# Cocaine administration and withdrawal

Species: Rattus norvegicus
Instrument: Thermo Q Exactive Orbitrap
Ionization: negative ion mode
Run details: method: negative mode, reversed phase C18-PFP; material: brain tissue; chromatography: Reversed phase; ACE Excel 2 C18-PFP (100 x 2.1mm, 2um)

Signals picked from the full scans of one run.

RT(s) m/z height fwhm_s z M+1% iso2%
87 398.1 7.8e3 2 - - -
87 408.0 5.8e3 2 - - -
88 528.9 3.9e4 2 1 37 9
88 88.1 1.0e4 2 - - -
88 770.9 7.1e3 4 1 79 -
88 726.1 6.1e3 2 - - -
88 678.2 1.8e4 1 1 34 28
88 146.2 1.4e4 2 - - -
88 380.2 1.4e4 2 - - -
88 459.2 9.4e3 2 1 41 -
88 116.1 9.2e3 3 - - -
88 769.8 8.2e3 2 - - -
88 622.2 6.4e3 2 1 44 -
88 316.1 6.2e3 2 - - -
88 257.1 4.8e4 1 1 20 -
88 371.2 1.1e4 2 1 20 -
88 231.1 8.0e3 2 - - -
89 501.2 3.1e4 1 1 25 -
89 454.2 2.8e4 2 1 25 -
89 290.1 9.4e3 2 - - -
89 331.3 5.7e3 2 - - -
89 160.0 2.0e4 2 - - -
89 389.1 8.1e3 2 - - -
89 317.2 7.6e3 2 - - -
89 283.2 6.9e3 2 - - -
90 236.1 1.9e4 1 1 16 -
90 453.3 1.2e4 2 - - -
90 272.1 9.3e3 2 1 31 -
90 495.0 7.4e3 2 1 40 -
90 429.2 5.8e3 2 - - -
90 224.1 1.1e4 2 - - -
90 400.2 1.0e4 2 - - -
91 221.1 2.2e4 2 - - -
91 243.2 1.9e4 2 - - -
91 440.2 1.1e4 2 - - -
91 465.2 1.0e4 1 - - -
91 244.2 8.6e3 2 - - -
91 324.1 4.4e4 1 1 16 -
91 256.2 1.0e4 2 - - -
91 289.1 9.7e3 2 - - -
